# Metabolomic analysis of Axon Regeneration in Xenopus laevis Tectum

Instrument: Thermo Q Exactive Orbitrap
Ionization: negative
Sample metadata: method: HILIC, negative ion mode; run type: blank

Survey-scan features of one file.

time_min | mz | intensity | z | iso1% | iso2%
8.36 | 130.9564 | 1.2e3 | - | - | -
8.36 | 200.1189 | 1.0e3 | - | - | -
8.36 | 257.8193 | 9.9e2 | - | - | -
8.36 | 146.9651 | 9.8e2 | - | - | -
8.36 | 308.9166 | 9.6e2 | - | - | -
8.36 | 298.8876 | 9.5e2 | - | - | -
8.36 | 218.8739 | 9.1e2 | - | - | -
8.36 | 310.9313 | 9.0e2 | - | - | -
8.36 | 150.9407 | 8.6e2 | - | - | -
8.36 | 220.8709 | 8.2e2 | - | - | -
8.36 | 340.9194 | 8.0e2 | - | - | -
8.36 | 178.0714 | 6.9e2 | - | - | -
8.36 | 237.8614 | 6.6e2 | - | - | -
8.36 | 194.9238 | 6.2e2 | - | - | -
8.36 | 91.8758 | 5.5e2 | - | - | -
8.36 | 520.9108 | 4.7e2 | - | - | -
8.38 | 102.9557 | 2.0e4 | - | - | -
8.38 | 82.9707 | 2.0e4 | - | - | -
8.38 | 105.0182 | 1.6e4 | - | - | -
8.38 | 92.0058 | 1.4e4 | - | - | -
8.38 | 170.8701 | 1.1e4 | - | - | -
8.38 | 92.9268 | 6.7e3 | - | - | -
8.38 | 94.9239 | 4.0e3 | - | - | -
8.38 | 204.9438 | 2.8e3 | - | - | -
8.38 | 107.9927 | 2.2e3 | - | - | -
8.38 | 196.9465 | 2.0e3 | - | - | -
8.38 | 262.9764 | 1.9e3 | - | - | -
8.38 | 75.0075 | 1.6e3 | - | - | -
8.38 | 207.8365 | 1.2e3 | - | - | -
8.38 | 174.8642 | 1.1e3 | - | - | -
8.38 | 194.9148 | 8.2e2 | - | - | -
8.38 | 249.9419 | 7.8e2 | - | - | -
8.38 | 181.8993 | 7.6e2 | - | - | -
8.38 | 168.8748 | 7.6e2 | - | - | -
8.38 | 188.9326 | 7.4e2 | - | - | -
8.38 | 400.9096 | 4.4e2 | - | - | -
8.41 | 398.9515 | 6.1e2 | - | - | -
8.44 | 190.9279 | 6.8e3 | - | - | -
8.51 | 452.9233 | 1.0e3 | - | - | -
8.51 | 254.9058 | 3.9e2 | - | - | -
8.54 | 180.9724 | 2.1e4 | - | - | -
8.54 | 102.9556 | 1.5e4 | - | - | -
8.54 | 105.0182 | 1.4e4 | - | - | -
8.54 | 82.9706 | 1.3e4 | - | - | -
8.54 | 104.9527 | 5.0e3 | - | - | -
8.54 | 208.9342 | 3.5e3 | - | - | -
8.54 | 187.8603 | 1.2e3 | - | - | -
8.54 | 87.7219 | 7.6e2 | - | - | -
8.57 | 789.4981 | 6.7e2 | - | - | -
8.60 | 231.9313 | 6.4e2 | - | - | -
8.62 | 87.7237 | 8.6e2 | - | - | -
8.65 | 190.9279 | 1.2e4 | - | - | -
8.65 | 134.8639 | 7.8e3 | - | - | -
8.65 | 170.8718 | 6.0e2 | - | - | -
8.65 | 384.8623 | 5.5e2 | - | - | -
8.72 | 216.9368 | 9.9e2 | - | - | -
8.75 | 82.9706 | 1.7e4 | - | - | -
8.75 | 102.9556 | 1.6e4 | - | - | -
8.75 | 82.9529 | 7.1e3 | - | - | -
8.75 | 92.9268 | 4.0e3 | - | - | -
8.75 | 107.9927 | 1.5e3 | - | - | -
8.75 | 75.0074 | 1.2e3 | - | - | -
8.75 | 228.9939 | 9.7e2 | - | - | -
8.75 | 789.5149 | 8.5e2 | - | - | -
8.75 | 186.1031 | 7.4e2 | - | - | -
8.75 | 87.7211 | 6.6e2 | - | - | -
8.75 | 87.7238 | 6.2e2 | - | - | -
8.75 | 87.7231 | 6.0e2 | - | - | -
8.75 | 68.9944 | 5.4e2 | - | - | -
8.77 | 104.9527 | 4.9e3 | - | - | -
8.77 | 127.0002 | 3.5e3 | - | - | -
8.77 | 158.9902 | 2.4e3 | - | - | -
8.77 | 119.0339 | 2.2e3 | - | - | -
8.77 | 212.9789 | 1.4e3 | - | - | -
8.77 | 286.0812 | 1.3e3 | - | - | -
8.77 | 205.8393 | 9.9e2 | - | - | -
8.77 | 207.8363 | 8.5e2 | - | - | -
8.77 | 308.9694 | 7.7e2 | - | - | -
8.77 | 789.4835 | 7.7e2 | - | - | -
8.80 | 158.8459 | 9.1e3 | - | - | -
8.80 | 264.9347 | 1.8e3 | - | - | -
8.80 | 164.9265 | 1.7e3 | - | - | -
8.80 | 187.8605 | 1.6e3 | - | - | -
8.80 | 306.9195 | 1.5e3 | - | - | -
8.80 | 150.8857 | 1.2e3 | - | - | -
8.80 | 87.7239 | 9.0e2 | - | - | -
8.80 | 362.9412 | 7.7e2 | - | - | -
8.80 | 272.9319 | 7.6e2 | - | - | -
8.80 | 118.9296 | 7.3e2 | - | - | -
8.80 | 316.8747 | 6.8e2 | - | - | -
8.80 | 188.9325 | 6.3e2 | - | - | -
8.83 | 158.9777 | 2.1e4 | 1 | 14 | 11
8.83 | 208.0643 | 1.9e4 | 1 | 10 | 31
8.83 | 132.8668 | 1.7e4 | - | - | -
8.83 | 248.9605 | 1.5e4 | - | - | -
8.83 | 170.8701 | 1.1e4 | - | - | -
8.83 | 226.9658 | 7.2e3 | 1 | 16 | 13
8.83 | 134.8650 | 7.1e3 | - | - | -
8.83 | 316.9481 | 6.9e3 | - | - | -
8.83 | 174.9554 | 6.6e3 | - | - | -
8.83 | 208.9342 | 6.4e3 | - | - | -
8.83 | 128.9585 | 6.2e3 | - | - | -
8.83 | 148.9488 | 5.9e3 | - | - | -
8.83 | 172.9935 | 5.8e3 | - | - | -
8.83 | 161.8416 | 5.5e3 | - | - | -
8.83 | 238.9316 | 5.2e3 | - | - | -
8.83 | 127.0002 | 4.9e3 | - | - | -
8.83 | 136.8621 | 4.7e3 | - | - | -
8.83 | 189.9310 | 4.3e3 | - | - | -
8.83 | 170.8325 | 3.8e3 | - | - | -
8.83 | 235.0835 | 3.0e3 | - | - | -
8.83 | 168.8355 | 2.9e3 | - | - | -
8.83 | 294.9536 | 2.7e3 | - | - | -
8.83 | 384.9358 | 2.6e3 | - | - | -
8.83 | 159.8443 | 2.6e3 | - | - | -
8.83 | 119.9459 | 2.5e3 | - | - | -
8.83 | 240.9816 | 2.3e3 | - | - | -
8.83 | 228.9026 | 2.3e3 | - | - | -
8.83 | 150.9459 | 2.3e3 | - | - | -
8.83 | 262.9763 | 2.3e3 | - | - | -
8.83 | 194.9882 | 2.3e3 | - | - | -
8.83 | 137.0082 | 2.1e3 | - | - | -
8.83 | 169.8732 | 2.1e3 | - | - | -
8.83 | 129.9748 | 2.0e3 | - | - | -
8.83 | 210.9313 | 1.9e3 | - | - | -
8.83 | 179.9022 | 1.8e3 | - | - | -
8.83 | 256.0496 | 1.8e3 | - | - | -
8.83 | 140.9851 | 1.8e3 | - | - | -
8.83 | 332.9222 | 1.8e3 | - | - | -
8.83 | 330.9638 | 1.7e3 | - | - | -
8.83 | 188.9712 | 1.7e3 | - | - | -
8.83 | 130.9826 | 1.7e3 | - | - | -
8.83 | 162.9117 | 1.6e3 | - | - | -
8.83 | 218.9341 | 1.6e3 | - | - | -
8.83 | 105.9592 | 1.6e3 | - | - | -
8.83 | 284.9247 | 1.3e3 | - | - | -
8.83 | 218.9631 | 1.2e3 | - | - | -
8.83 | 121.9429 | 1.0e3 | - | - | -
8.83 | 195.8105 | 1.0e3 | - | - | -
8.83 | 203.9468 | 9.8e2 | - | - | -
8.83 | 146.9650 | 9.2e2 | - | - | -
8.83 | 182.0220 | 9.0e2 | - | - | -
8.83 | 138.9200 | 8.8e2 | - | - | -
8.83 | 235.9260 | 8.1e2 | - | - | -
8.83 | 189.8575 | 8.1e2 | - | - | -
8.83 | 166.9236 | 6.4e2 | - | - | -
8.83 | 142.9952 | 5.9e2 | - | - | -
8.83 | 635.6654 | 3.5e2 | - | - | -
8.86 | 421.2270 | 2.6e3 | - | - | -
8.86 | 158.9903 | 1.3e3 | - | - | -
8.86 | 265.1481 | 7.3e2 | - | - | -
8.86 | 144.9909 | 6.2e2 | - | - | -
8.93 | 87.7250 | 6.5e2 | - | - | -
8.93 | 441.3595 | 4.9e2 | - | - | -
8.93 | 635.6409 | 3.7e2 | - | - | -
8.96 | 174.9553 | 2.3e3 | - | - | -
8.98 | 158.9777 | 9.6e3 | - | - | -
8.98 | 87.7241 | 6.7e2 | - | - | -
9.01 | 82.9706 | 9.4e3 | - | - | -
9.01 | 91.8758 | 5.5e2 | - | - | -
9.03 | 87.7268 | 7.0e2 | - | - | -
9.03 | 789.5043 | 5.3e2 | - | - | -
9.03 | 87.7277 | 4.8e2 | - | - | -
9.06 | 70.6089 | 2.5e2 | - | - | -
9.09 | 789.5409 | 6.2e2 | - | - | -
9.11 | 158.9777 | 1.7e4 | - | - | -
9.11 | 190.9279 | 1.7e4 | - | - | -
9.11 | 208.0643 | 1.6e4 | - | - | -
9.11 | 170.8701 | 1.3e4 | - | - | -
9.11 | 102.9556 | 1.2e4 | - | - | -
9.11 | 105.0182 | 1.2e4 | - | - | -
9.11 | 82.9706 | 1.0e4 | - | - | -
9.11 | 134.8639 | 8.2e3 | - | - | -
9.11 | 82.9529 | 6.6e3 | - | - | -
9.11 | 226.9658 | 6.4e3 | - | - | -
9.11 | 128.9585 | 6.2e3 | - | - | -
9.11 | 170.9435 | 5.4e3 | - | - | -
9.11 | 210.0614 | 5.1e3 | - | - | -
9.11 | 127.0002 | 5.0e3 | - | - | -
9.11 | 172.9935 | 4.8e3 | - | - | -
9.11 | 218.0932 | 4.0e3 | - | - | -
9.11 | 238.9316 | 3.1e3 | - | - | -
9.11 | 113.9878 | 2.9e3 | - | - | -
9.11 | 235.0836 | 2.8e3 | - | - | -
9.11 | 384.9358 | 2.1e3 | - | - | -
9.11 | 262.9763 | 2.0e3 | - | - | -
9.11 | 264.9347 | 2.0e3 | - | - | -
9.11 | 228.9634 | 8.4e2 | - | - | -
9.14 | 248.9605 | 1.2e4 | - | - | -
9.14 | 208.9343 | 4.5e3 | - | - | -
9.14 | 316.9481 | 4.4e3 | - | - | -
9.14 | 148.9488 | 3.1e3 | - | - | -
9.14 | 194.9882 | 2.8e3 | - | - | -
9.14 | 179.9021 | 1.9e3 | - | - | -
9.14 | 129.9748 | 1.8e3 | - | - | -
9.14 | 294.9825 | 8.1e2 | - | - | -
9.27 | 158.9777 | 2.1e4 | - | - | -
9.27 | 132.8668 | 1.4e4 | - | - | -
9.27 | 134.8639 | 8.8e3 | - | - | -
9.27 | 82.9706 | 3.9e3 | - | - | -
9.27 | 87.7230 | 7.8e2 | - | - | -
9.29 | 127.0002 | 6.0e3 | - | - | -
9.29 | 104.9527 | 3.0e3 | - | - | -
9.29 | 93.0067 | 1.5e3 | - | - | -
9.29 | 87.7230 | 8.2e2 | - | - | -
9.29 | 634.7812 | 3.0e2 | - | - | -
9.32 | 174.8643 | 1.6e3 | - | - | -
9.32 | 272.9320 | 1.5e3 | - | - | -
9.32 | 238.8583 | 6.5e2 | - | - | -
9.34 | 136.8621 | 4.1e3 | - | - | -
9.34 | 158.9903 | 2.5e3 | - | - | -
9.34 | 212.9789 | 1.5e3 | - | - | -
9.34 | 306.9195 | 1.3e3 | - | - | -
9.34 | 262.9030 | 9.1e2 | - | - | -
9.34 | 250.8842 | 8.1e2 | - | - | -
9.34 | 235.9261 | 6.1e2 | - | - | -
9.34 | 265.1482 | 5.1e2 | - | - | -
9.34 | 218.8740 | 3.4e2 | - | - | -
9.40 | 82.9706 | 9.2e3 | - | - | -
9.40 | 91.0009 | 2.2e3 | - | - | -
9.40 | 207.8364 | 9.1e2 | - | - | -
9.40 | 468.8973 | 3.4e2 | - | - | -
9.42 | 208.9343 | 5.1e3 | - | - | -
9.42 | 218.0932 | 3.7e3 | - | - | -
9.42 | 129.9748 | 2.5e3 | - | - | -
9.42 | 140.9852 | 2.3e3 | - | - | -
9.42 | 311.1691 | 3.6e2 | - | - | -
9.45 | 190.9280 | 2.1e4 | - | - | -
9.45 | 170.8702 | 2.0e4 | - | - | -
9.45 | 105.0182 | 1.7e4 | - | - | -
9.45 | 132.8669 | 1.6e4 | - | - | -
9.45 | 248.9606 | 1.6e4 | 1 | 6 | -
9.45 | 102.9557 | 1.3e4 | - | - | -
9.45 | 158.8459 | 1.2e4 | - | - | -
9.45 | 174.9555 | 1.0e4 | - | - | -
9.45 | 128.9586 | 8.1e3 | - | - | -
9.45 | 170.9435 | 8.1e3 | - | - | -
9.45 | 119.0339 | 7.8e3 | - | - | -
9.45 | 226.9658 | 7.8e3 | 1 | 14 | -
9.45 | 204.9437 | 7.1e3 | - | - | -
9.45 | 134.8651 | 7.1e3 | - | - | -
9.45 | 172.9935 | 6.7e3 | 1 | 12 | 17
9.45 | 258.9161 | 6.7e3 | - | - | -
9.45 | 316.9481 | 6.0e3 | - | - | -
9.45 | 189.9311 | 5.6e3 | - | - | -
9.45 | 161.8416 | 4.8e3 | - | - | -
9.45 | 148.9489 | 4.6e3 | - | - | -
9.45 | 238.9316 | 4.5e3 | - | - | -
9.45 | 194.9882 | 4.4e3 | - | - | -
9.45 | 421.2272 | 4.3e3 | - | - | -
9.45 | 184.8859 | 4.1e3 | - | - | -
9.45 | 170.8325 | 4.1e3 | - | - | -
9.45 | 113.9879 | 3.8e3 | - | - | -
9.45 | 235.0836 | 3.7e3 | - | - | -
9.45 | 146.9377 | 3.5e3 | - | - | -
9.45 | 188.9712 | 3.3e3 | - | - | -
9.45 | 242.9436 | 3.2e3 | - | - | -
9.45 | 105.9593 | 2.9e3 | - | - | -
9.45 | 187.8604 | 2.9e3 | - | - | -
9.45 | 159.9786 | 2.9e3 | - | - | -
9.45 | 262.9764 | 2.8e3 | - | - | -
9.45 | 248.8871 | 2.8e3 | - | - | -
9.45 | 384.9360 | 2.5e3 | - | - | -
9.45 | 136.8610 | 2.5e3 | - | - | -
9.45 | 196.9465 | 2.3e3 | - | - | -
9.45 | 172.9406 | 2.2e3 | - | - | -
9.45 | 137.0082 | 2.1e3 | - | - | -
9.45 | 192.9284 | 2.1e3 | - | - | -
9.45 | 169.8733 | 2.1e3 | - | - | -
9.45 | 84.9499 | 1.9e3 | - | - | -
9.45 | 210.9314 | 1.9e3 | - | - | -
9.45 | 256.9593 | 1.7e3 | - | - | -
9.45 | 96.9589 | 1.7e3 | - | - | -
9.45 | 200.1189 | 1.5e3 | - | - | -
9.45 | 332.9222 | 1.5e3 | - | - | -
9.45 | 206.9442 | 1.5e3 | - | - | -
9.45 | 398.9515 | 1.3e3 | - | - | -
9.45 | 159.8444 | 1.3e3 | - | - | -
9.45 | 228.9027 | 1.3e3 | - | - | -
9.45 | 232.9147 | 1.2e3 | - | - | -
9.45 | 308.9694 | 1.2e3 | - | - | -
9.45 | 218.9632 | 1.2e3 | - | - | -
9.45 | 230.8998 | 1.1e3 | - | - | -
9.45 | 230.9527 | 1.1e3 | - | - | -
9.45 | 214.1347 | 1.0e3 | - | - | -
9.45 | 186.1031 | 9.2e2 | - | - | -
9.45 | 135.9700 | 8.8e2 | - | - | -
9.45 | 144.9909 | 8.7e2 | - | - | -
9.45 | 116.9714 | 8.6e2 | - | - | -
9.45 | 181.9758 | 8.4e2 | - | - | -
9.45 | 249.9420 | 8.4e2 | - | - | -
9.45 | 218.9596 | 8.0e2 | - | - | -
9.45 | 182.0220 | 7.3e2 | - | - | -
9.45 | 150.9407 | 6.0e2 | - | - | -
9.45 | 222.0802 | 5.9e2 | - | - | -
9.45 | 384.8627 | 5.9e2 | - | - | -
9.45 | 249.8874 | 5.7e2 | - | - | -
9.45 | 186.9177 | 5.6e2 | - | - | -
9.45 | 117.0182 | 4.8e2 | - | - | -
9.45 | 209.9338 | 4.6e2 | - | - | -
9.45 | 142.9953 | 4.6e2 | - | - | -
9.53 | 82.9707 | 1.3e4 | - | - | -
9.53 | 82.9529 | 7.9e3 | - | - | -
9.53 | 92.0058 | 7.7e3 | - | - | -
9.53 | 93.0067 | 3.7e3 | - | - | -
9.53 | 134.8639 | 3.5e3 | - | - | -
9.53 | 92.9268 | 3.4e3 | - | - | -
9.53 | 94.9239 | 1.8e3 | - | - | -
9.53 | 107.9927 | 1.7e3 | - | - | -
9.53 | 94.9893 | 1.5e3 | - | - | -
9.53 | 68.9944 | 4.1e2 | - | - | -
9.55 | 789.5084 | 7.4e2 | - | - | -
9.55 | 158.8076 | 2.4e2 | - | - | -
9.60 | 80.9736 | 2.0e4 | - | - | -
9.60 | 158.9902 | 2.4e3 | - | - | -
9.73 | 82.9529 | 3.8e3 | - | - | -
9.73 | 789.5414 | 6.5e2 | - | - | -
9.73 | 68.9944 | 5.0e2 | - | - | -
9.76 | 158.9903 | 2.0e3 | - | - | -
9.76 | 286.0813 | 8.4e2 | - | - | -
9.78 | 244.9855 | 1.4e3 | - | - | -
9.78 | 162.9816 | 7.1e2 | - | - | -
9.81 | 208.0643 | 1.4e4 | - | - | -
9.81 | 190.9279 | 1.3e4 | - | - | -
9.81 | 132.8669 | 1.3e4 | - | - | -
9.81 | 158.9777 | 9.2e3 | - | - | -
9.81 | 188.9712 | 8.6e3 | - | - | -
9.81 | 242.9435 | 6.6e3 | - | - | -
9.81 | 180.8991 | 5.3e3 | - | - | -
9.81 | 210.0614 | 4.3e3 | - | - | -
9.81 | 421.2270 | 4.0e3 | - | - | -
9.81 | 235.0836 | 2.8e3 | - | - | -
9.81 | 214.1347 | 1.2e3 | - | - | -
9.81 | 87.7244 | 7.5e2 | - | - | -
9.81 | 87.7240 | 7.1e2 | - | - | -
9.81 | 144.9909 | 6.9e2 | - | - | -
9.83 | 170.8701 | 1.2e4 | - | - | -
9.83 | 248.9606 | 1.1e4 | - | - | -
9.83 | 127.0002 | 7.4e3 | - | - | -
9.83 | 119.0339 | 5.7e3 | - | - | -
9.83 | 316.9481 | 3.2e3 | - | - | -
9.83 | 256.9594 | 3.0e3 | - | - | -
9.83 | 262.9764 | 2.7e3 | - | - | -
9.83 | 192.9283 | 1.4e3 | - | - | -
9.83 | 789.5539 | 4.1e2 | - | - | -
9.94 | 87.7258 | 7.7e2 | - | - | -
9.96 | 188.9711 | 7.4e3 | - | - | -
9.96 | 789.4848 | 4.1e2 | - | - | -
10.01 | 105.0182 | 2.1e4 | - | - | -
10.01 | 132.8668 | 2.0e4 | - | - | -
10.01 | 208.0643 | 2.0e4 | 1 | 10 | 31
10.01 | 248.9606 | 1.4e4 | - | - | -
10.01 | 242.9435 | 1.4e4 | - | - | -
10.01 | 127.0002 | 1.2e4 | - | - | -
10.01 | 158.9778 | 1.1e4 | 1 | 13 | 12
10.01 | 134.8639 | 1.1e4 | - | - | -
10.01 | 119.0339 | 9.9e3 | - | - | -
10.01 | 128.9586 | 8.6e3 | - | - | -
10.01 | 258.9161 | 6.3e3 | - | - | -
10.01 | 189.9310 | 5.9e3 | - | - | -
10.01 | 170.9435 | 5.7e3 | - | - | -
10.01 | 194.9882 | 5.2e3 | - | - | -
10.01 | 316.9482 | 5.2e3 | - | - | -
10.01 | 172.9935 | 5.0e3 | - | - | -
10.01 | 256.9593 | 5.0e3 | - | - | -
10.01 | 218.0933 | 5.0e3 | - | - | -
10.01 | 208.9343 | 5.0e3 | - | - | -
10.01 | 140.9851 | 3.6e3 | - | - | -
10.01 | 262.9764 | 3.6e3 | - | - | -
10.01 | 235.0836 | 3.3e3 | - | - | -
10.01 | 330.9640 | 3.2e3 | - | - | -
10.01 | 170.8325 | 3.2e3 | - | - | -
10.01 | 232.9146 | 3.2e3 | - | - | -
10.01 | 104.9527 | 3.1e3 | - | - | -
10.01 | 129.9748 | 3.1e3 | - | - | -
10.01 | 226.9658 | 3.1e3 | - | - | -
10.01 | 166.9236 | 2.9e3 | - | - | -
10.01 | 238.9317 | 2.8e3 | - | - | -
10.01 | 168.8355 | 2.8e3 | - | - | -
10.01 | 130.9563 | 2.8e3 | - | - | -
10.01 | 324.9470 | 2.8e3 | - | - | -
10.01 | 264.9347 | 2.5e3 | - | - | -
10.01 | 196.9465 | 2.4e3 | - | - | -
10.01 | 178.9423 | 2.3e3 | - | - | -
10.01 | 384.9359 | 2.3e3 | - | - | -
10.01 | 136.8609 | 2.2e3 | - | - | -
10.01 | 310.9313 | 2.2e3 | - | - | -
10.01 | 172.9406 | 2.1e3 | - | - | -
10.01 | 318.9300 | 2.0e3 | - | - | -
10.01 | 326.9037 | 1.9e3 | - | - | -
10.01 | 119.9459 | 1.9e3 | - | - | -
10.01 | 218.9632 | 1.8e3 | - | - | -
10.01 | 171.8704 | 1.8e3 | - | - | -
10.01 | 92.9268 | 1.7e3 | - | - | -
10.01 | 332.9222 | 1.6e3 | - | - | -
10.01 | 240.9287 | 1.5e3 | - | - | -
10.01 | 172.8296 | 1.5e3 | - | - | -
10.01 | 240.9816 | 1.4e3 | - | - | -
10.01 | 214.1347 | 1.4e3 | - | - | -
10.01 | 304.9143 | 1.2e3 | - | - | -
